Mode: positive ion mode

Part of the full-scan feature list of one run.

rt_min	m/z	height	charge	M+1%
6.97	400.380	4.5e3	-	-
6.97	450.291	4.2e3	1	24
6.97	398.761	3.7e3	-	-
6.97	343.287	7.8e3	-	-
6.97	413.269	4.4e3	-	-
6.97	362.243	3.4e3	-	-
6.98	158.028	2.0e4	-	-
6.98	362.237	3.5e3	-	-
6.98	437.196	3.4e3	-	-
6.98	217.104	5.1e3	-	-
6.98	215.092	4.7e3	-	-
6.98	134.117	3.9e3	-	-
6.99	225.911	9.0e3	-	-
6.99	184.985	7.2e3	-	-
6.99	508.339	7.1e3	-	-
6.99	627.533	4.8e3	-	-
6.99	367.322	4.2e3	-	-
6.99	333.668	4.2e3	2	34
7.00	628.381	2.4e4	1	26
7.00	285.241	8.1e3	-	-
7.00	441.187	5.2e3	1	25
7.00	387.206	3.8e3	-	-
7.00	427.305	3.7e3	-	-
7.00	448.288	6.5e3	-	-
7.00	385.294	3.7e3	-	-
7.01	338.343	8.4e3	-	-
7.01	151.035	6.3e3	-	-
7.01	280.098	6.0e3	-	-
7.02	269.643	2.6e4	-	-
7.02	566.275	2.4e4	1	27
7.02	572.366	2.1e4	-	-
7.02	780.549	1.9e4	1	36
7.02	808.579	1.7e4	1	40
7.02	867.541	1.4e4	1	42
7.02	583.268	6.4e3	-	-
7.02	588.255	6.3e3	-	-
7.02	798.538	5.7e3	-	-
7.02	640.426	4.8e3	2	70
7.02	806.563	4.7e3	-	-
7.02	411.764	4.0e3	-	-
7.02	756.552	3.7e3	-	-
7.02	538.244	2.8e4	1	26
7.02	504.533	2.0e4	-	-
7.02	518.255	1.6e4	-	-
7.02	502.297	1.5e4	-	-
7.02	261.650	1.2e4	-	-
7.02	520.771	9.2e3	1	19
7.02	512.283	7.6e3	2	68
7.02	760.928	7.4e3	2	77
7.02	302.617	7.0e3	-	-
7.02	529.254	6.9e3	2	57
7.02	279.612	4.9e3	-	-
7.02	367.185	4.5e3	-	-
7.02	495.236	4.0e3	-	-
7.02	611.922	4.0e3	2	62
7.03	483.945	1.7e4	-	-
7.03	464.532	1.4e4	-	-
7.03	500.244	1.1e4	-	-
7.03	985.608	9.9e3	1	61
7.03	493.810	8.9e3	2	85
7.03	290.140	8.4e3	-	-
7.03	421.270	7.9e3	1	23
7.03	958.541	4.3e3	1	44
7.03	940.531	3.5e3	1	52
7.03	252.653	4.8e3	-	-
7.03	459.219	4.4e3	-	-
7.03	443.251	3.9e3	-	-
7.04	781.948	7.8e3	2	85
7.04	514.333	2.7e4	2	68
7.04	541.294	1.1e4	2	51
7.04	533.306	8.7e3	2	39
7.04	500.800	8.1e3	-	-
7.04	491.793	5.3e3	2	57
7.04	522.556	4.2e3	-	-
7.04	159.947	3.7e3	-	-
7.04	787.001	3.6e3	1	61
7.05	531.308	1.8e4	2	59
7.05	532.807	4.0e3	-	-
7.05	184.074	2.6e4	-	-
7.05	530.142	1.1e4	-	-
7.05	794.990	9.1e3	2	86
7.05	177.957	6.1e3	-	-
7.05	274.171	5.9e3	-	-
7.05	510.769	4.3e3	2	49
7.05	572.302	4.3e3	2	66
7.05	364.254	3.4e3	-	-
7.06	530.375	2.0e4	-	-
7.06	528.918	1.7e4	-	-
7.06	291.169	1.3e4	-	-
7.06	303.192	1.2e4	2	41
7.06	797.033	1.1e4	2	99
7.06	291.646	9.7e3	2	35
7.06	370.366	8.1e3	1	22
7.06	814.009	7.0e3	2	88
7.06	312.161	6.7e3	2	34
7.06	388.205	4.8e3	2	53
7.06	619.293	4.6e3	1	38
7.06	294.189	2.3e4	2	41
7.06	311.163	1.4e4	2	37
7.06	375.214	1.1e4	3	59
7.06	283.661	9.8e3	2	32
7.06	281.968	7.1e3	-	-
7.06	831.526	4.9e3	-	-
7.06	289.647	4.6e3	-	-
7.07	554.332	2.0e4	2	59
7.07	808.027	1.9e4	2	93
7.07	592.346	1.4e4	1	34
7.07	839.522	8.8e3	2	77
7.07	847.511	5.2e3	2	92
7.07	314.030	4.8e3	-	-
7.07	831.025	4.5e3	2	127
7.07	536.857	4.2e3	-	-
7.07	369.889	4.2e3	3	71
7.07	580.297	3.8e3	-	-
7.07	331.625	3.5e3	-	-
7.07	626.302	1.2e4	1	23
7.07	332.628	8.3e3	2	36
7.07	571.304	6.0e3	2	58
7.07	585.829	5.9e3	2	50
7.07	299.655	4.7e3	-	-
7.07	593.816	4.4e3	-	-
7.08	600.402	1.2e4	1	30
7.08	546.896	5.0e3	-	-
7.08	661.450	4.9e3	2	75
7.08	332.131	4.1e3	-	-
7.08	333.624	3.6e3	2	37
7.08	563.821	3.6e3	1	52
7.08	323.638	2.0e4	2	30
7.08	625.311	1.8e4	-	-
7.08	614.337	9.4e3	1	29
7.08	315.651	7.4e3	2	44
7.08	630.304	5.9e3	-	-
7.08	632.945	4.3e3	1	40
7.09	631.328	2.4e4	1	22
7.09	646.278	1.6e4	1	45
7.09	475.280	5.9e3	1	23
7.09	632.328	5.3e3	-	-
7.09	604.302	3.5e3	1	40
7.10	419.255	7.6e3	1	24
7.11	214.918	8.6e3	-	-
7.11	669.423	3.6e3	-	-
7.11	385.291	4.7e3	1	25
7.12	665.469	5.0e3	-	-
7.13	273.650	1.1e4	-	-
7.13	84.960	9.9e3	-	-
7.13	598.368	8.4e3	1	29
7.13	297.240	4.2e3	-	-
7.13	530.321	2.2e4	1	21
7.13	273.646	1.0e4	-	-
7.13	367.322	8.9e3	1	26
7.13	490.330	8.6e3	1	24
7.13	225.911	8.0e3	-	-
7.13	503.245	6.1e3	-	-
7.13	167.011	5.2e3	-	-
7.13	252.643	4.3e3	-	-
7.14	110.009	6.3e3	-	-
7.14	425.266	1.5e4	1	24
7.14	142.978	9.9e3	-	-
7.14	413.221	8.6e3	-	-
7.14	403.282	8.5e3	1	29
7.14	221.120	4.0e3	-	-
7.14	724.529	3.5e3	-	-
7.15	311.257	1.1e4	1	19
7.15	184.112	1.0e4	2	22
7.15	237.219	8.2e3	1	17
7.15	329.268	7.6e3	1	20
7.15	399.769	1.5e4	1	20
7.15	634.338	1.2e4	1	27
7.15	588.340	7.0e3	1	27
7.15	513.295	5.6e3	-	-
7.15	303.663	5.6e3	-	-
7.15	286.681	5.1e3	2	49
7.15	336.646	3.9e3	-	-
7.15	295.680	3.8e3	2	31
7.15	651.328	3.8e3	1	36
7.15	362.237	3.4e3	-	-
7.16	488.357	2.0e4	-	-
7.16	371.766	6.8e3	-	-
7.17	125.083	6.4e3	-	-
7.17	627.533	5.0e3	1	50
7.17	261.130	4.0e3	-	-
7.17	427.304	3.8e3	-	-
7.18	411.309	4.2e3	-	-
7.18	411.305	4.1e3	-	-
7.19	570.276	8.4e3	-	-
7.19	586.242	5.8e3	1	21
7.19	566.286	3.4e3	-	-
7.19	526.549	1.9e4	-	-
7.19	582.231	9.2e3	1	32
7.19	421.271	7.0e3	1	21
7.19	665.468	5.1e3	-	-
7.19	283.647	4.3e3	-	-
7.19	274.646	3.6e3	-	-
7.19	545.288	3.4e3	2	57
7.20	354.296	8.0e3	-	-
7.20	325.201	7.4e3	1	35
7.20	574.376	5.7e3	-	-
7.20	347.196	4.0e3	-	-
7.20	867.541	1.9e4	1	41
7.20	285.221	1.7e4	1	18
